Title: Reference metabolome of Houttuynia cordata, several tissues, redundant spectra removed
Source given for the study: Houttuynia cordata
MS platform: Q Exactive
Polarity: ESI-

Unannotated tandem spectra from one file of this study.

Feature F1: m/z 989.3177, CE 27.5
Strong: 609.1478 / 300.0276 / 271.0248 | Medium: 610.1511 / 301.0348 / 255.0299 / 151.0039 | Weak: 243.0298 / 178.9987

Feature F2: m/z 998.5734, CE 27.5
Strong: 741.6808 / 479.1642 / 311.3677 / 249.0672 / 165.1149

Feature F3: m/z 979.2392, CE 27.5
Strong: 625.1424 / 299.0199 | Medium: 626.1460 / 463.0875 / 462.0804 / 353.0879 / 301.0354 / 300.0255 / 271.0247 / 191.0564 / 179.0352 / 173.0457 / 135.0455 / 93.0347

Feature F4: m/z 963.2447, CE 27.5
Strong: 191.0563 | Medium: 353.0880 / 85.0296 | Weak: 609.1476 / 299.0198 / 192.0596

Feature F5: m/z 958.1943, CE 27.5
Strong: 447.0935 / 301.0351 / 300.0276 | Medium: 448.0969 / 271.0247 / 255.0300 / 151.0039 | Weak: 302.0385 / 243.0299 / 178.9988

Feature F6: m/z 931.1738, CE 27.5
Strong: 447.0934 / 301.0351 / 300.0276 | Medium: 448.0966 / 271.0246 / 255.0298 / 151.0039 | Weak: 302.0387 / 178.9989

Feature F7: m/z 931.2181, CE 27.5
Strong: 595.1309 / 300.0277 / 271.0247 | Medium: 596.1343 / 335.0774 / 301.0327 / 255.0299 / 243.0299 / 179.0352 / 135.0455 | Weak: 272.0291 / 183.0300 / 151.0040 / 139.0404

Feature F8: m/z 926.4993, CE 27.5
Strong: 399.1411 / 256.2362 / 255.2331 / 210.1221 / 209.1188 / 70.9283 | Medium: 782.3473 / 745.5964 / 397.1350 / 379.1257 / 257.2386 / 227.1296 / 211.1234 / 123.1069

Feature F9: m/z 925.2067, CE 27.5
Strong: 447.0933 / 301.0349 / 300.0276 | Medium: 448.0966 / 315.0509 / 271.0247 / 255.0297 / 151.0039 | Weak: 477.1036 / 302.0384 / 243.0299 / 178.9990

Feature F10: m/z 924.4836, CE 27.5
Strong: 864.5027 / 397.1375 / 316.9850 / 256.2357 / 255.2325 / 229.9423 / 208.1071 / 207.1030 / 169.9549 / 131.0718 / 116.9289 / 89.0247 / 71.0140

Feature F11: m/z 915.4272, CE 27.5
Strong: 463.0882 / 300.0278 / 271.0248 | Medium: 464.0916 / 301.0342 / 255.0297 / 243.0299 | Weak: 272.0289 / 254.0223 / 226.0275 / 151.0040

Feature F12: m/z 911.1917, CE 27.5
Strong: 463.0879 / 447.0934 / 301.0348 / 300.0276 / 285.0403 / 271.0246 | Medium: 464.0915 / 461.0720 / 448.0966 / 284.0327 / 255.0298 / 243.0296 / 151.0040 | Weak: 286.0440

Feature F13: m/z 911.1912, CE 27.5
Strong: 447.0934 / 445.0778 / 301.0351 / 300.0276 / 271.0246 | Medium: 463.0862 / 448.0966 / 446.0815 / 302.0390 / 272.0285 / 255.0298 / 243.0298 / 178.9989 / 151.0040

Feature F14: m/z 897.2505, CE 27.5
Strong: 449.0986 / 448.0967 / 447.0935 / 302.0364 / 301.0333 / 300.0277 / 271.0247 | Medium: 303.0406 / 273.0306 / 272.0284 / 256.0334 / 255.0297 / 187.0766 / 151.0040

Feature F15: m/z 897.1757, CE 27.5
Strong: 463.0880 / 433.0777 / 301.0347 / 300.0276 / 271.0246 | Medium: 464.0914 / 434.0813 / 272.0282 / 255.0298 / 243.0298 / 178.9989 / 151.0038 | Weak: 302.0387 / 177.0194

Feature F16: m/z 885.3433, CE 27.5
Strong: 335.0773 / 179.0352 / 135.0455 | Medium: 336.0809 / 161.0247 / 137.0246 / 133.0298 / 93.0347 | Weak: 180.0385 / 136.0488 / 134.0385 / 111.0453

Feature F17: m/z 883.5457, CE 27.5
Strong: 327.2177 / 277.2174 / 61.9883 | Medium: 309.2076 / 278.2212 / 253.0930 / 235.0824 / 211.1343 / 171.1031 | Weak: 855.4211 / 545.2969 / 328.2224 / 291.1967 / 101.0244

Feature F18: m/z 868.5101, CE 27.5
Strong: 61.9883

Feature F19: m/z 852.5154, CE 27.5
Strong: 61.9883

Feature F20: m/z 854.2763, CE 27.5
Strong: 763.2848 / 637.1425 / 178.9988 / 152.0118 / 151.0040 / 61.9883 | Medium: 791.2780 / 773.2639 / 764.2871 / 638.1460 / 314.0434 / 299.0203 / 124.0168 / 107.0142

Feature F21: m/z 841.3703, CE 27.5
Strong: 116.9288 | Medium: 117.9289 / 117.0196 / 99.9260

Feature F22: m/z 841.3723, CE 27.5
Strong: 116.9288 | Medium: 117.9288 / 99.9260 | Weak: 117.0196

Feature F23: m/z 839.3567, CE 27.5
Strong: 116.9288 | Medium: 99.9260 | Weak: 117.9289 / 117.0196

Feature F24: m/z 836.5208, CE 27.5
Strong: 61.9883

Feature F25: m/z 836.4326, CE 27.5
Strong: 61.9883

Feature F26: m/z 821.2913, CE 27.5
Strong: 116.9288 | Medium: 793.2959 / 667.1523 / 178.9989 / 152.0118 / 117.9289 / 99.9260 | Weak: 151.0040 / 117.0195

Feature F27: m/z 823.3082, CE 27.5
Strong: 116.9288 | Medium: 117.9288 / 117.0196 / 99.9260

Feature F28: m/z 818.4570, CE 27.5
Strong: 61.9883

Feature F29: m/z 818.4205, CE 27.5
Strong: 61.9883

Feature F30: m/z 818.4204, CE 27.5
Strong: 61.9883

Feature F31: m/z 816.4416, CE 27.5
Strong: 61.9883

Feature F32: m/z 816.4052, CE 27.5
Strong: 61.9883

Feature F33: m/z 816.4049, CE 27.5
Strong: 61.9883

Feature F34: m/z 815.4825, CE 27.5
Strong: 277.2173 / 209.1185 | Medium: 278.2209 / 253.0930 / 227.1289 / 210.1218 | Weak: 445.2079 / 235.0824 / 83.0503 / 59.0139

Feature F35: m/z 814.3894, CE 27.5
Strong: 61.9883

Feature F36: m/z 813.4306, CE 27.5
Strong: 88.9882 | Medium: 89.0245 / 60.9931 | Weak: 61.9883

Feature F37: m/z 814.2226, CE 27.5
Strong: 563.1412 | Medium: 564.1450 / 383.0773 / 353.0667 / 297.0771 / 206.0825 / 164.0722 | Weak: 473.1099 / 365.0667 / 354.0704 / 325.0721 / 191.0563 / 147.0455 / 117.0348

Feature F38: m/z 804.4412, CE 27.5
Strong: 61.9883

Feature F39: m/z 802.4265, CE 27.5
Strong: 61.9884

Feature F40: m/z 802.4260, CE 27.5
Strong: 61.9883

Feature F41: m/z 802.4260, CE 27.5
Strong: 61.9883

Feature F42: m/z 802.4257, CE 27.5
Strong: 61.9883

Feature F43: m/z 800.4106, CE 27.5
Strong: 61.9883

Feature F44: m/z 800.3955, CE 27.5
Strong: 61.9883

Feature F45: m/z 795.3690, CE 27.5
Strong: 88.9882 | Medium: 60.9931 | Weak: 89.0245

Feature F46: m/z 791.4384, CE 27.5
Strong: 791.4370 / 277.2171 / 209.1184 | Medium: 609.9624 / 445.2067 / 278.2207 / 253.0941 / 250.9415 / 235.0823 / 227.1298 / 61.9885 | Weak: 302.8910 / 148.1672 / 116.9288

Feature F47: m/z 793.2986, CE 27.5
Strong: 116.9288 | Medium: 117.9289 / 117.0195 / 99.9260 | Weak: 73.0295

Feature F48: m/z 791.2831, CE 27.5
Strong: 116.9288 | Medium: 117.9289 / 117.0195 / 99.9260 | Weak: 73.0295

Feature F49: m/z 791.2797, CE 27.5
Strong: 791.2800 / 465.1555 / 327.0147 | Medium: 466.1593 / 437.1591 / 397.1652 / 178.9988 / 151.0039 / 125.0247 / 116.9287 / 107.0140 / 88.9883 / 65.0033 / 61.9884

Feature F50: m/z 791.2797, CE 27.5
Strong: 763.2849 / 637.1421 / 178.9987 / 152.0118 / 151.0039 | Medium: 791.2783 / 764.2877 / 638.1448 / 314.0432 / 299.0202 / 297.0403 / 271.0248 / 124.0168 / 107.0140

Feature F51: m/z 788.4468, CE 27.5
Strong: 61.9883

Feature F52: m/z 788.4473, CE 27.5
Strong: 61.9883

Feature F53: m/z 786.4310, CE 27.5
Strong: 61.9883

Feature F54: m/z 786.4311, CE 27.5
Strong: 61.9883

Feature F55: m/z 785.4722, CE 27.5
Strong: 279.2331 / 209.1185 / 116.9288 / 61.9884 | Medium: 280.2366 / 253.0928 / 227.1290 / 117.9290 / 99.9261 | Weak: 277.2178 / 235.0822 / 197.1186 / 80.9652 / 59.0139

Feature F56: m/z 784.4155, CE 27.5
Strong: 61.9883

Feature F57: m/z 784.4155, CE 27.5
Strong: 61.9883

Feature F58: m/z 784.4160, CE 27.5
Strong: 61.9883 | Weak: 209.1184

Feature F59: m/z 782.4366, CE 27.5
Strong: 61.9883

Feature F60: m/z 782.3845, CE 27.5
Strong: 61.9883

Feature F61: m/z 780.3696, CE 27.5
Strong: 61.9883

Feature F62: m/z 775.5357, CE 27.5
Strong: 61.9883

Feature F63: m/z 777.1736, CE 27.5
Strong: 116.9288 | Medium: 631.2413 / 117.9289 / 99.9260 | Weak: 659.2354 / 505.0984 / 178.9989 / 152.0117 / 88.9882

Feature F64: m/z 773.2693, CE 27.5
Strong: 773.2692 / 461.1607 | Medium: 479.1709 / 478.1631 / 462.1639 / 348.0278 / 178.9988 / 151.0039 / 116.9288 | Weak: 362.0427 / 361.0359 / 349.0334 / 322.0471 / 107.0141

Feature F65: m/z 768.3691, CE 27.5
Strong: 61.9883

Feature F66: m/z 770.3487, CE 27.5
Strong: 61.9883

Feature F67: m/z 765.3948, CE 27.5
Strong: 209.1186 | Medium: 253.0931 / 227.1291 / 210.1220 / 61.9884 | Weak: 445.2085 / 163.1131 / 83.0504

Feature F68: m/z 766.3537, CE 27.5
Strong: 61.9883

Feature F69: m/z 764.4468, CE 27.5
Strong: 61.9883

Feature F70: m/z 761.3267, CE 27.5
Strong: 88.9882 | Medium: 60.9931 | Weak: 89.0245

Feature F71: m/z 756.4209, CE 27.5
Strong: 61.9883

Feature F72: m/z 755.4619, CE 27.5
Strong: 277.2173 / 209.1185 | Medium: 278.2207 / 253.0929 / 227.1290 / 210.1219 | Weak: 163.1131 / 83.0504

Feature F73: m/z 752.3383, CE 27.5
Strong: 61.9883

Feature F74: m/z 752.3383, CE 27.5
Strong: 61.9883

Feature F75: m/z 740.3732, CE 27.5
Strong: 61.9883 | Weak: 209.1185

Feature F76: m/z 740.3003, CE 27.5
Strong: 61.9884

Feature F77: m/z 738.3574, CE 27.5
Strong: 61.9883

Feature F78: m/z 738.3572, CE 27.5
Strong: 61.9883

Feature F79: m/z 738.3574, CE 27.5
Strong: 61.9883

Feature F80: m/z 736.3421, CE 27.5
Strong: 61.9883

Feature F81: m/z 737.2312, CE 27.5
Strong: 335.0772 / 179.0352 / 161.0246 / 135.0454 | Medium: 336.0808 / 191.0563 / 180.0388 / 177.0194 / 173.0460 / 137.0245 / 133.0298 / 93.0347 | Weak: 136.0488 / 111.0454

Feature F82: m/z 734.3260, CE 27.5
Strong: 61.9883

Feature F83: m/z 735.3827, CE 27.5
Strong: 209.1186 / 197.1186 / 61.9883 | Medium: 273.1708 / 253.0934 / 239.1288 / 227.1290 / 210.1218 / 207.1028 / 171.1029 | Weak: 433.2081 / 225.1139 / 163.1132 / 71.0140

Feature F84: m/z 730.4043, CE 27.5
Strong: 61.9883

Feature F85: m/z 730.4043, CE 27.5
Strong: 61.9883

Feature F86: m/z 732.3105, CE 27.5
Strong: 61.9883

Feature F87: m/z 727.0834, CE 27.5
Strong: 116.9288 | Medium: 609.1479 / 300.0278 / 117.9289 / 99.9260 | Weak: 301.0347 / 271.0245

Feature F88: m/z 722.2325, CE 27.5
Strong: 659.2355 / 631.2409 / 505.0989 / 178.9989 / 152.0118 / 151.0040 | Medium: 660.2392 / 632.2450 / 469.1867 / 314.0434 / 191.0564 / 124.0169 / 107.0141 / 61.9883

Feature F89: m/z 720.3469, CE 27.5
Strong: 61.9884

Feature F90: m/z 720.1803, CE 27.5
Strong: 366.0834 / 160.0407 | Medium: 353.0880 / 191.0563 / 161.0442 | Weak: 367.0874 / 204.0305 / 173.0458

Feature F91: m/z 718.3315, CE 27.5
Strong: 61.9883
